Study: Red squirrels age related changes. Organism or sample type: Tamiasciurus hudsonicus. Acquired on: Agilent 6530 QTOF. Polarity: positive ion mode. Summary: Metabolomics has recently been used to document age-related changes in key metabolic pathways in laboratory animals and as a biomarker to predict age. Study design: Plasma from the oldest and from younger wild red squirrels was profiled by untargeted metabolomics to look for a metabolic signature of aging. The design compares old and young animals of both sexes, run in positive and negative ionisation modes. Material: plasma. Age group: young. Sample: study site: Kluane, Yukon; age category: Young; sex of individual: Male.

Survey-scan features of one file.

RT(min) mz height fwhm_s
0.55 771.347 4.0e3 2
0.55 873.333 3.9e3 2
0.55 676.859 3.9e3 2
0.56 378.901 9.2e3 2
0.56 106.951 5.4e3 3
0.56 244.924 2.8e3 2
0.57 488.873 1.8e4 2
0.57 284.911 5.9e3 2
0.58 410.855 1.5e4 2
0.58 342.868 9.1e3 2
0.58 470.813 7.0e3 2
0.58 344.866 6.9e3 2
0.58 468.815 5.7e3 2
0.58 148.935 5.6e3 3
0.58 234.894 4.9e3 2
0.58 276.879 4.9e3 2
0.59 402.825 9.2e3 3
0.59 400.827 9.2e3 2
0.59 274.881 7.0e3 2
0.59 200.041 6.0e3 4
0.59 332.840 4.8e3 2
0.59 518.742 4.7e3 2
0.59 586.730 4.1e3 2
0.59 516.745 3.1e3 2
0.59 222.869 3.0e3 2
0.59 120.003 2.9e3 2
0.59 772.627 2.9e3 3
0.59 520.739 2.8e3 2
0.59 219.082 1.8e4 2
0.59 208.891 1.7e4 3
0.59 197.101 1.1e4 2
0.59 264.853 9.1e3 3
0.59 266.849 8.6e3 3
0.59 390.798 6.3e3 2
0.59 450.755 5.7e3 2
0.59 576.701 3.9e3 2
0.59 394.793 3.7e3 2
0.59 578.697 3.5e3 2
0.59 452.751 3.4e3 2
0.59 448.757 3.2e3 2
0.59 636.659 2.7e3 2
0.60 382.767 6.3e3 2
0.60 324.807 5.2e3 3
0.60 440.725 5.2e3 2
0.60 380.769 4.1e3 2
0.60 326.804 3.0e3 2
0.60 210.888 2.8e3 2
0.61 134.018 8.8e3 3
0.62 782.443 5.6e3 3
0.62 780.443 4.7e3 3
0.62 784.440 4.5e3 2
0.62 846.588 4.2e3 2
0.62 844.590 4.0e3 4
0.62 904.544 3.3e3 3
0.62 668.714 3.2e3 2
0.62 606.565 3.1e3 3
0.62 848.581 3.1e3 3
0.62 902.545 3.0e3 3
0.62 786.625 2.9e3 4
0.62 842.595 2.6e3 3
0.63 221.021 3.9e3 4
0.64 316.090 4.0e3 3
0.64 83.004 3.4e3 3
0.64 145.029 9.1e3 2
0.64 114.047 7.5e3 3
0.64 259.129 3.8e3 2
0.64 97.010 3.0e3 3
0.65 136.028 1.8e4 2
0.65 85.012 4.8e3 3
0.65 183.065 3.1e3 3
0.66 181.011 1.2e4 4
0.66 129.046 9.5e3 3
0.66 320.209 7.5e3 3
0.66 200.966 4.1e3 2
0.66 104.052 3.6e3 3
0.66 309.106 3.0e3 3
0.67 277.096 4.0e3 3
0.69 152.066 1.7e4 3
0.69 128.104 1.5e4 4
0.69 384.116 3.2e3 6
0.70 74.022 4.7e3 4
0.70 220.009 4.4e3 3
0.70 174.051 3.3e3 4
0.70 301.109 2.9e3 3
0.71 151.142 7.9e3 3
0.71 313.050 3.7e3 4
0.71 272.048 3.0e3 3
0.72 254.105 1.2e4 4
0.72 190.990 1.2e4 4
0.72 191.035 6.8e3 6
0.72 219.167 3.9e3 4
0.72 212.973 3.3e3 4
0.72 190.943 2.9e3 5
0.73 119.015 1.2e4 4
0.73 179.000 8.1e3 7
0.73 76.075 6.3e3 6
0.73 95.010 5.9e3 5
0.73 65.005 4.0e3 4
0.73 73.028 3.9e3 4
0.73 235.165 3.5e3 4
0.73 361.053 2.8e3 4
0.74 193.153 1.1e4 5
0.74 249.154 6.4e3 6
0.75 215.016 1.8e4 5
0.75 236.998 5.9e3 4
0.76 156.071 3.3e3 10
0.78 323.001 3.4e3 8
0.80 157.012 3.4e3 8
0.80 236.150 3.1e3 8
0.81 125.985 2.8e3 7
0.84 308.102 5.5e3 5
0.84 170.072 3.5e3 7
0.85 286.121 1.8e4 5
0.86 135.004 1.6e4 7
0.86 164.920 5.5e3 12
0.86 219.022 3.6e3 7
0.87 175.001 7.3e3 24
0.87 217.068 2.9e3 8
0.88 254.115 1.1e4 7
0.88 162.055 5.7e3 4
0.88 113.027 2.8e3 4
0.89 55.054 1.6e4 6
0.89 166.083 3.2e3 5
0.89 160.030 2.9e3 10
0.89 174.042 2.6e3 7
0.89 289.212 1.2e4 5
0.89 219.097 8.1e3 6
0.89 142.939 6.5e3 14
0.89 155.039 3.5e3 12
0.93 84.044 8.5e3 5
0.93 74.024 6.5e3 6
0.93 267.059 4.3e3 8
0.93 149.099 3.5e3 15
0.94 139.049 6.1e3 6
0.94 189.123 5.6e3 5
0.94 186.111 3.9e3 6
0.94 245.076 3.3e3 5
0.94 229.088 4.3e3 4
0.95 266.124 4.1e3 7
0.96 205.033 1.1e4 8
0.96 173.043 6.0e3 6
0.96 226.054 3.9e3 5
0.97 233.982 8.7e3 13
0.98 123.045 5.0e3 5
0.98 110.013 4.6e3 13
0.98 63.044 4.0e3 10
0.98 187.057 4.0e3 6
0.98 158.117 3.2e3 4
0.98 113.029 3.1e3 8
0.98 219.018 3.0e3 9
0.99 172.041 8.6e3 16
0.99 56.050 4.3e3 6
0.99 319.186 4.1e3 4
0.99 102.055 3.5e3 17
0.99 156.072 3.4e3 19
0.99 205.032 1.1e4 6
0.99 91.040 6.6e3 11
0.99 231.098 4.7e3 5
0.99 286.095 3.9e3 4
0.99 185.984 3.2e3 14
1.00 95.011 6.3e3 7
1.00 319.122 3.4e3 13
1.00 120.066 2.8e3 18
1.01 65.006 4.4e3 6
1.02 119.017 1.3e4 6
1.02 73.029 4.5e3 6
1.02 164.090 2.8e3 8
1.03 168.099 7.3e3 8
1.03 233.009 5.6e3 4
1.04 161.007 3.0e3 7
1.04 215.017 1.1e4 5
1.04 116.105 3.9e3 9
1.05 128.107 1.7e4 8
1.06 130.119 1.3e4 8
1.09 147.075 7.9e3 12
1.11 295.067 1.8e4 4
1.11 147.004 3.5e3 6
1.11 273.083 3.2e3 6
1.13 197.986 3.0e3 5
1.14 427.109 5.5e3 8
1.15 143.033 3.4e3 16
1.17 172.041 5.7e3 6
1.19 132.078 3.8e3 17
1.20 139.051 6.8e3 8
1.20 101.023 4.6e3 13
1.21 152.033 1.1e4 6
1.21 157.046 3.2e3 4
1.22 84.045 5.8e3 6
1.23 107.071 3.6e3 8
1.24 405.123 2.9e3 6
1.25 148.098 7.8e3 14
1.25 290.135 7.8e3 6
1.25 204.119 3.7e3 7
1.25 383.141 4.1e3 7
1.27 233.112 3.0e3 15
1.30 88.040 1.1e4 14
1.30 125.021 9.2e3 7
1.30 197.986 4.9e3 5
1.30 158.117 4.6e3 10
1.30 172.980 3.6e3 15
1.31 204.123 4.8e3 5
1.31 186.110 3.3e3 8
1.31 115.050 2.6e3 17
1.32 140.068 4.0e3 9
1.34 119.049 5.9e3 6
1.34 248.148 3.9e3 5
1.34 258.118 3.2e3 8
1.34 363.155 2.8e3 4
1.35 123.044 1.2e4 6
1.35 229.154 1.1e4 22
1.35 147.062 9.0e3 4
1.35 450.162 8.7e3 6
1.35 472.145 3.3e3 5
1.35 205.065 2.8e3 9
1.35 188.127 8.4e3 7
1.35 408.131 3.4e3 9
1.35 167.067 3.0e3 6
1.36 125.987 6.3e3 13
1.36 200.127 2.9e3 14
1.37 221.092 7.6e3 10
1.37 233.011 3.1e3 5
1.38 141.959 1.0e4 24
1.38 172.977 3.9e3 6
1.38 223.086 3.4e3 11
1.38 182.985 3.0e3 24
1.39 113.035 7.6e3 5
1.39 267.058 3.9e3 7
1.39 245.077 3.7e3 6
1.42 298.083 1.6e4 8
1.43 408.143 2.9e3 4
1.45 127.037 1.1e4 9
1.45 233.062 5.2e3 9
1.45 292.077 4.6e3 13
1.46 115.024 3.6e3 9
1.47 351.097 3.9e3 10
1.47 247.049 3.7e3 9
1.47 263.022 3.5e3 10
1.48 144.102 1.5e4 15
1.48 262.014 3.7e3 9
1.48 200.000 3.1e3 11
1.48 149.019 2.7e3 9
1.49 69.070 8.1e3 10
1.49 124.029 3.7e3 10
1.50 314.124 4.8e3 5
1.52 308.068 3.2e3 4
1.54 176.070 4.6e3 5
1.54 432.236 4.5e3 10
1.55 142.942 2.8e3 12
1.61 307.045 1.0e4 12
1.62 340.197 6.3e3 7
1.62 489.141 4.0e3 8
1.62 575.128 3.7e3 15
1.64 238.154 3.0e3 5
1.71 105.529 3.3e3 6
1.73 175.049 1.0e4 12
1.73 130.072 6.1e3 8
1.73 222.086 3.8e3 4
1.73 231.001 2.7e3 5
1.73 126.041 2.6e3 7
1.73 150.053 2.6e3 4
1.74 141.065 3.3e3 6
1.75 142.086 4.1e3 9
1.75 182.986 3.2e3 6
1.75 296.197 1.9e4 6
1.75 237.086 3.1e3 4
1.79 160.106 3.3e3 12
1.80 186.112 9.7e3 9
1.80 293.243 2.7e3 10
1.81 231.084 1.8e4 8
1.81 268.104 8.5e3 9
1.81 499.164 6.5e3 6
1.83 221.092 1.5e4 9
1.83 203.080 9.0e3 9
1.83 205.076 3.4e3 11
1.85 154.065 6.3e3 7
1.85 443.129 5.4e3 13
1.85 136.041 4.4e3 8
1.87 152.057 1.3e4 6
1.87 552.182 3.3e3 4
1.90 294.155 8.1e3 12
1.90 230.096 2.7e3 13
1.91 211.087 3.4e3 12
1.95 194.117 3.1e3 52
2.00 147.073 3.7e3 5
2.02 262.165 1.6e4 6
2.03 203.057 3.9e3 17
2.05 230.136 3.7e3 4
2.05 175.090 3.1e3 4
2.07 174.112 4.6e3 9
2.07 220.100 3.1e3 11
2.11 227.053 4.0e3 6
2.12 258.120 4.1e3 13
2.13 101.060 6.5e3 7
2.14 139.038 4.7e3 9
2.15 147.070 6.1e3 8
2.15 252.123 6.3e3 9
2.18 271.092 3.3e3 6
2.20 182.985 4.8e3 48
2.20 237.087 2.6e3 8
2.21 144.066 1.8e4 17
2.21 166.048 5.1e3 5
2.21 229.063 3.5e3 9
2.22 147.075 2.8e3 16
2.24 158.153 2.6e3 10
2.26 289.090 4.7e3 14
2.27 203.054 3.6e3 8
2.29 322.122 1.3e4 6
2.30 137.048 2.7e3 12
2.32 153.065 3.6e3 4
2.33 151.096 5.1e3 11
2.34 176.092 2.9e3 7
2.35 84.960 5.4e3 45
2.36 203.057 3.5e3 13
2.36 126.974 3.0e3 45
2.39 97.969 3.1e3 47
2.40 172.977 8.1e3 44
2.40 158.003 4.2e3 47
2.41 247.129 4.4e3 5
2.41 142.965 2.9e3 45
2.43 125.986 1.4e4 44
2.43 272.136 5.9e3 9
2.43 279.101 3.2e3 7
2.45 141.959 1.9e4 48
2.45 98.097 4.6e3 5
2.50 118.054 4.9e3 8
2.50 182.950 4.1e3 8
2.52 374.095 6.2e3 9
2.53 121.018 9.5e3 4
2.54 247.093 6.2e3 6
2.55 122.055 3.2e3 7
2.55 100.081 4.1e3 8
2.56 103.023 7.8e3 7
2.57 331.133 5.3e3 6
2.58 298.080 3.0e3 6
2.60 239.047 6.6e3 8
2.60 237.052 4.7e3 8
2.67 132.101 7.8e3 49
2.70 221.092 4.2e3 7
2.70 118.086 6.8e3 57
2.70 223.087 2.7e3 7
2.71 122.057 5.7e3 6
2.74 202.144 1.6e4 7
2.74 144.100 2.7e3 7
2.75 142.964 2.7e3 4
2.75 364.133 2.6e3 6
2.75 203.078 4.3e3 7
2.77 230.096 5.2e3 11
2.79 86.097 3.3e3 43
2.83 225.043 3.6e3 6
2.84 366.125 7.7e3 8
2.84 127.050 3.4e3 11
2.85 157.084 2.8e3 8
2.88 225.045 5.3e3 11
2.88 250.094 3.1e3 5
2.89 135.012 3.4e3 8
2.89 126.975 3.2e3 18
2.89 242.071 3.2e3 10
2.89 311.125 3.1e3 6
2.90 142.965 3.4e3 58
2.90 207.032 3.1e3 12
2.91 199.106 3.0e3 9
2.92 276.181 3.1e3 9
2.96 221.092 2.9e3 14
2.99 207.087 5.4e3 11
3.00 203.073 3.2e3 11
3.00 127.075 3.1e3 8
3.00 185.078 7.2e3 8
3.01 158.003 4.6e3 27
3.04 140.070 6.0e3 9
3.04 337.136 3.7e3 4
3.05 194.117 2.6e3 41
3.07 144.102 4.2e3 8
3.07 141.054 3.6e3 13
3.07 203.060 2.6e3 6
3.09 100.112 7.2e3 7
3.14 97.970 3.3e3 56
3.17 171.063 3.2e3 6
3.19 158.022 7.6e3 3
3.19 485.091 3.3e3 8
3.20 200.073 3.6e3 6
3.22 182.985 5.1e3 60
3.23 126.975 3.4e3 42
3.30 126.090 3.0e3 9
3.38 129.537 3.7e3 8
3.38 150.053 2.8e3 6
3.39 461.211 6.7e3 4
3.39 158.003 4.5e3 24
3.39 216.066 2.6e3 7
3.40 216.068 3.1e3 6
3.40 194.105 2.8e3 3
3.50 261.102 4.3e3 8
3.56 146.117 6.3e3 7
3.59 61.008 6.5e3 5
3.59 485.091 4.3e3 4
3.59 141.053 2.7e3 4
3.60 311.161 5.7e3 5
3.60 138.046 3.1e3 3
3.61 203.025 5.6e3 4
3.61 169.047 1.0e4 7
3.61 237.123 4.3e3 7
